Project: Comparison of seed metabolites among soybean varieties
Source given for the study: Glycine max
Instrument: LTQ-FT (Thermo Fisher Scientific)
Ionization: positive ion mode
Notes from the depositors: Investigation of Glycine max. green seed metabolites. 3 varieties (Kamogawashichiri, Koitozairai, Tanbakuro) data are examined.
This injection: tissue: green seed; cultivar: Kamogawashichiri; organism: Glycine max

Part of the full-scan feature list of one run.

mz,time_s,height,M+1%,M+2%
579.148,1367,1.2e3,-,-
1120.692,1367,1.2e3,-,-
641.201,1367,1.1e3,-,-
379.044,1367,8.8e2,-,-
639.138,1370,4.9e3,-,-
656.164,1370,3.7e3,-,-
412.222,1370,1.9e3,-,-
639.203,1370,1.8e3,-,-
395.176,1370,1.6e3,-,-
382.029,1370,1.2e3,-,-
433.105,1372,4.6e3,-,-
433.111,1372,2.9e3,-,-
1119.780,1372,1.9e3,-,-
378.052,1372,1.3e3,-,-
1108.650,1375,2.1e3,-,-
378.041,1375,2.1e3,-,-
511.204,1379,4.4e3,-,-
519.161,1381,4.9e3,-,-
1054.247,1381,3.9e3,-,-
259.540,1381,1.8e3,-,-
518.614,1381,1.4e3,-,-
259.546,1383,6.2e3,21,-
259.560,1383,6.1e3,18,-
259.562,1383,6.0e3,19,-
259.544,1383,5.3e3,25,-
259.564,1383,5.2e3,-,-
173.035,1383,4.1e3,-,-
259.548,1383,4.1e3,32,-
173.034,1383,3.6e3,-,-
173.038,1383,3.5e3,-,-
259.550,1383,3.3e3,-,-
627.155,1383,2.4e3,-,-
1494.591,1383,2.3e3,-,-
260.059,1383,2.2e3,-,-
173.038,1383,2.2e3,-,-
266.233,1383,2.1e3,-,-
173.040,1383,1.9e3,-,-
173.031,1383,1.8e3,-,-
173.037,1383,1.6e3,-,-
536.140,1385,4.5e3,44,-
518.593,1385,3.7e3,-,-
1037.264,1385,3.1e3,-,-
259.566,1385,2.4e3,-,-
1127.083,1385,2.4e3,-,-
381.036,1385,2.2e3,-,-
519.015,1385,2.0e3,-,-
551.351,1385,1.9e3,-,-
519.193,1385,1.8e3,-,-
173.033,1385,1.8e3,-,-
1127.306,1385,1.6e3,-,-
259.538,1385,1.2e3,-,-
626.131,1385,1.2e3,-,-
519.006,1385,1.1e3,-,-
591.134,1387,4.2e3,-,-
1127.332,1387,3.4e3,52,-
173.035,1387,2.6e3,-,-
626.187,1387,2.4e3,-,-
626.119,1387,1.2e3,-,-
609.170,1389,2.6e3,-,-
810.942,1389,1.2e3,-,-
462.227,1394,4.6e3,-,-
378.015,1394,2.4e3,-,-
1097.243,1397,4.1e3,-,-
540.612,1397,1.8e3,-,-
596.137,1399,5.4e3,-,-
639.156,1399,5.3e3,-,-
579.112,1399,4.3e3,43,-
579.089,1399,3.3e3,-,-
1187.410,1399,2.6e3,60,-
596.191,1399,2.2e3,-,-
385.084,1399,1.8e3,-,-
810.461,1399,1.1e3,-,-
624.333,1402,6.2e3,54,-
579.149,1402,4.2e3,-,-
596.113,1402,4.1e3,-,-
596.179,1402,3.5e3,-,-
638.171,1402,2.9e3,-,-
377.041,1404,2.4e3,-,-
1101.582,1404,1.6e3,-,-
980.373,1407,1.3e3,-,-
773.949,1409,5.8e3,-,-
981.008,1409,2.6e3,-,-
784.534,1409,2.1e3,-,-
810.393,1409,1.7e3,-,-
865.787,1412,6.9e3,-,-
626.172,1412,4.7e3,-,-
966.370,1412,2.6e3,-,-
784.914,1412,2.4e3,-,-
1118.639,1412,2.1e3,-,-
966.621,1412,2.0e3,-,-
198.185,1412,1.5e3,-,-
773.467,1412,1.2e3,-,-
1081.735,1415,6.2e3,-,-
1081.483,1415,6.0e3,-,-
478.212,1415,5.2e3,-,-
478.246,1415,4.4e3,-,-
922.343,1415,2.1e3,-,-
966.246,1417,1.7e3,-,-
773.267,1417,1.6e3,-,-
609.297,1419,3.7e3,-,-
773.174,1419,1.5e3,95,-
1231.587,1422,4.4e3,-,-
784.576,1422,2.3e3,-,-
1102.621,1422,1.7e3,-,-
1101.534,1422,1.7e3,-,-
1119.780,1422,1.4e3,-,-
623.815,1424,4.7e3,-,-
623.246,1424,4.2e3,-,-
379.038,1424,3.2e3,-,-
784.510,1424,1.9e3,-,-
966.751,1424,1.7e3,-,-
966.119,1424,1.2e3,-,-
1246.491,1427,6.1e3,-,-
1245.380,1427,4.8e3,115,-
980.909,1427,2.3e3,-,-
378.045,1427,1.2e3,-,-
596.161,1430,4.9e3,-,-
507.113,1430,2.7e3,-,-
966.650,1430,1.3e3,-,-
706.322,1435,4.3e3,-,-
661.141,1435,3.2e3,-,-
609.269,1435,1.7e3,-,-
945.446,1438,5.5e3,-,-
1008.961,1438,5.4e3,72,-
807.770,1438,2.6e3,-,-
807.370,1441,5.0e3,-,-
807.571,1441,4.5e3,-,-
807.170,1441,3.6e3,-,-
980.656,1443,9.3e2,-,-
1008.711,1446,4.4e3,106,-
1102.552,1448,4.4e3,40,-
784.774,1448,1.6e3,-,-
1249.626,1451,3.4e3,63,-
806.970,1451,2.1e3,-,-
773.174,1451,1.5e3,-,-
378.016,1454,2.6e3,-,-
117.589,1454,9.5e2,-,-
376.053,1454,8.6e2,-,-
666.770,1457,1.6e3,-,-
810.349,1457,1.6e3,-,-
1101.574,1457,1.4e3,-,-
945.509,1459,4.7e3,-,-
975.518,1462,4.9e3,55,-
1335.623,1462,3.5e3,79,-
645.312,1462,3.0e3,-,-
391.284,1462,2.3e3,-,-
405.197,1465,1.1e3,-,-
266.232,1467,1.8e3,-,-
524.141,1470,2.4e3,-,-
810.873,1470,2.0e3,-,-
537.105,1473,1.7e3,-,-
1101.534,1475,2.0e3,-,-
380.022,1475,1.7e3,-,-
1119.694,1475,1.6e3,-,-
810.394,1475,1.5e3,-,-
1103.579,1475,1.2e3,-,-
1219.614,1478,1.9e3,-,-
249.206,1478,1.6e3,-,-
1119.645,1478,1.4e3,-,-
378.016,1481,2.3e3,-,-
1305.616,1481,2.2e3,66,-
1102.615,1481,1.5e3,-,-
266.234,1481,1.0e3,-,-
188.017,1481,7.8e2,-,-
625.296,1483,2.5e3,-,-
1141.660,1483,1.3e3,-,-
376.019,1486,2.7e3,-,-
772.948,1486,2.2e3,-,-
609.242,1486,1.5e3,-,-
1191.583,1489,4.6e3,-,-
519.114,1489,1.3e3,-,-
607.266,1489,1.2e3,-,-
1118.854,1489,1.0e3,-,-
224.186,1491,4.7e3,-,-
545.774,1491,3.3e3,-,-
524.131,1491,2.8e3,-,-
545.764,1491,2.3e3,-,-
1115.388,1491,2.0e3,-,-
1494.586,1491,1.8e3,-,-
524.121,1491,1.6e3,-,-
1091.612,1493,6.7e3,69,28
507.118,1493,3.3e3,-,-
524.160,1493,3.0e3,-,-
1185.535,1493,2.8e3,-,-
507.096,1493,2.4e3,-,-
810.394,1493,1.6e3,99,-
1101.645,1493,1.2e3,-,-
1118.548,1493,8.6e2,-,-
505.134,1496,5.3e3,-,-
811.444,1496,1.3e3,-,-
1103.563,1496,9.4e2,-,-
506.138,1499,3.1e3,-,-
405.204,1499,8.6e2,-,-
304.641,1501,1.7e3,-,-
380.022,1501,1.4e3,-,-
380.043,1501,1.3e3,-,-
559.353,1501,9.1e2,-,-
1101.824,1501,8.9e2,-,-
378.016,1504,2.4e3,-,-
645.771,1504,1.3e3,-,-
376.053,1504,9.1e2,-,-
376.019,1507,1.9e3,-,-
380.038,1507,1.6e3,-,-
1139.743,1507,9.5e2,-,-
1161.571,1510,3.2e3,-,-
376.032,1510,2.0e3,-,-
609.229,1510,1.5e3,-,-
1123.707,1510,1.4e3,-,-
304.640,1510,9.9e2,-,-
811.465,1510,7.6e2,-,-
1119.645,1512,1.3e3,-,-
1132.741,1512,1.0e3,-,-
810.395,1515,1.6e3,-,-
1191.642,1515,1.6e3,-,-
609.242,1515,1.4e3,53,-
959.523,1515,1.4e3,-,-
469.354,1518,2.7e3,-,-
609.269,1518,1.8e3,-,-
1075.495,1520,3.5e3,75,-
236.184,1520,2.3e3,-,-
1260.613,1523,2.9e3,-,-
630.307,1523,2.7e3,-,-
609.216,1523,8.1e2,-,-
1119.778,1526,1.7e3,-,-
304.634,1526,1.7e3,-,-
470.358,1526,1.2e3,-,-
198.185,1526,1.1e3,-,-
188.017,1526,1.1e3,-,-
625.296,1529,6.8e3,-,-
1177.566,1529,3.6e3,74,-
1139.615,1529,1.1e3,-,-
1102.579,1529,9.7e2,73,-
959.523,1531,3.7e3,-,-
810.828,1531,1.4e3,-,-
1396.150,1534,5.0e3,57,-
1091.566,1534,3.6e3,-,-
1395.510,1534,2.4e3,-,-
1404.665,1534,1.9e3,-,-
810.962,1534,1.6e3,-,-
304.641,1534,1.5e3,-,-
289.092,1534,1.5e3,-,-
1107.643,1534,1.1e3,-,-
1395.593,1537,2.0e3,62,-
376.019,1537,1.9e3,-,-
698.293,1537,1.6e3,-,-
1396.456,1537,1.2e3,-,-
698.276,1537,1.1e3,-,-
189.015,1537,1.0e3,-,-
698.260,1537,1.0e3,-,-
378.051,1537,9.4e2,-,-
379.047,1537,8.5e2,-,-
1162.575,1540,3.9e3,-,-
810.897,1540,1.7e3,-,-
773.547,1540,1.5e3,-,-
609.321,1542,7.9e2,-,-
1118.689,1545,2.6e3,73,-
522.355,1545,1.3e3,-,-
811.375,1545,1.3e3,-,-
610.299,1548,1.0e3,-,-
1075.571,1550,4.2e3,-,-
810.851,1550,1.3e3,-,-
610.234,1550,1.1e3,-,-
379.031,1550,9.5e2,-,-
381.027,1550,8.5e2,-,-
363.655,1553,6.9e3,-,-
1045.559,1553,5.7e3,54,-
363.915,1553,5.3e3,-,-
363.660,1553,4.8e3,-,-
727.883,1553,4.5e3,55,-
378.039,1553,3.5e3,-,-
1045.487,1553,1.2e3,-,-
1161.571,1556,5.6e3,-,-
991.513,1556,4.9e3,-,-
1379.652,1556,4.1e3,-,-
363.912,1556,2.9e3,-,-
266.234,1556,1.5e3,-,-
198.186,1556,1.4e3,-,-
378.016,1562,2.5e3,-,-
698.293,1564,6.3e3,-,-
1396.729,1564,2.4e3,-,-
975.453,1564,2.3e3,-,-
1416.654,1567,2.9e3,157,-
266.233,1567,2.5e3,-,-
249.206,1567,2.3e3,-,-
540.616,1567,1.6e3,-,-
1101.827,1567,8.9e2,-,-
719.296,1570,4.7e3,68,-
1108.605,1570,3.1e3,-,-
1108.486,1573,3.1e3,-,-
469.354,1573,2.2e3,-,-
198.185,1573,9.7e2,-,-
1139.699,1573,9.3e2,-,-
376.019,1575,2.1e3,-,-
1119.818,1575,1.7e3,-,-
1123.678,1578,3.5e3,-,-
811.920,1578,2.7e3,-,-
376.044,1578,2.5e3,-,-
523.359,1578,1.6e3,-,-
811.375,1578,1.2e3,-,-
377.032,1578,7.9e2,-,-
236.184,1581,2.1e3,-,-
551.352,1581,1.9e3,93,-
378.046,1581,1.5e3,-,-
249.206,1581,1.3e3,-,-
405.197,1581,1.1e3,-,-
959.522,1583,3.9e3,77,-
609.266,1583,2.1e3,-,-
378.029,1583,1.8e3,-,-
469.354,1586,3.5e3,-,-
810.371,1586,2.7e3,-,-
609.307,1586,2.6e3,-,-
265.146,1586,2.2e3,-,-
610.259,1586,1.5e3,-,-
1102.580,1586,1.2e3,-,-
376.054,1586,9.6e2,-,-
224.187,1586,8.5e2,-,-
810.441,1589,2.4e3,84,-
1349.638,1589,2.2e3,-,-
1015.513,1592,3.1e3,-,-
1102.536,1592,1.1e3,-,-
810.485,1592,9.6e2,-,-
266.232,1594,1.6e3,-,-
810.896,1594,1.5e3,-,-
899.501,1597,3.6e3,-,-
616.284,1597,3.2e3,37,-
1102.617,1597,1.4e3,-,-
625.276,1599,5.7e3,19,-
522.355,1599,2.5e3,-,-
1123.708,1599,1.6e3,-,-
249.206,1599,1.3e3,-,-
1104.710,1599,1.2e3,-,-
376.019,1602,2.2e3,-,-
1119.778,1602,1.8e3,-,-
1233.697,1602,1.4e3,-,-
1234.657,1602,1.3e3,-,-
945.507,1605,5.8e3,-,-
609.295,1605,3.8e3,41,-
540.947,1605,2.9e3,-,-
714.551,1605,1.8e3,-,-
1123.649,1605,1.2e3,-,-
1139.568,1605,9.6e2,-,-
378.056,1605,8.5e2,-,-
1329.610,1607,6.9e3,-,-
1282.107,1607,3.4e3,-,-
617.300,1610,2.9e3,73,-
813.464,1610,2.9e3,-,-
378.015,1610,2.3e3,-,-
1139.614,1610,1.5e3,-,-
1234.389,1610,1.1e3,-,-
1292.600,1613,3.3e3,-,-
1101.549,1613,2.5e3,-,-
249.206,1613,2.0e3,-,-
610.234,1613,7.8e2,-,-
1139.654,1618,5.9e3,70,-
378.016,1618,2.2e3,36,-
1119.695,1618,1.8e3,-,-
1132.742,1618,1.6e3,-,-
266.233,1620,1.7e3,-,-
1119.783,1620,1.6e3,-,-
378.051,1620,1.2e3,-,-
379.039,1623,3.3e3,-,-
659.328,1623,2.4e3,88,-
522.361,1623,1.6e3,-,-
1318.120,1625,5.5e3,-,-
1317.494,1625,3.7e3,60,-
659.298,1625,3.0e3,-,-
659.279,1625,2.6e3,99,-
1055.546,1625,2.4e3,-,-
923.502,1625,2.3e3,-,-
810.852,1625,1.1e3,-,-
1141.659,1628,1.9e3,-,-
810.395,1628,1.5e3,-,-
1203.580,1630,4.4e3,-,-
960.526,1630,2.7e3,-,-
959.523,1630,2.4e3,-,-
783.453,1630,1.8e3,-,-
1494.586,1630,1.7e3,-,-
609.320,1630,9.6e2,-,-
1061.556,1633,1.8e3,-,-
1145.070,1635,2.3e3,-,-
524.363,1638,1.9e3,-,-
625.293,1638,9.9e2,-,-
1085.597,1640,7.0e3,-,-
1085.475,1640,5.3e3,50,-
497.326,1640,2.0e3,-,-
542.758,1640,2.0e3,-,-
1085.392,1640,1.7e3,-,-
380.022,1640,1.6e3,-,-
1101.639,1640,1.3e3,-,-
542.778,1640,1.3e3,-,-
1260.600,1643,3.9e3,-,-
391.284,1643,2.2e3,-,-
1435.642,1643,2.0e3,-,-
542.768,1643,1.8e3,-,-
609.269,1643,1.4e3,-,-
497.334,1643,1.4e3,-,-
1104.717,1643,1.3e3,-,-
813.418,1643,1.1e3,-,-
1119.555,1643,9.3e2,-,-
811.329,1643,8.2e2,-,-
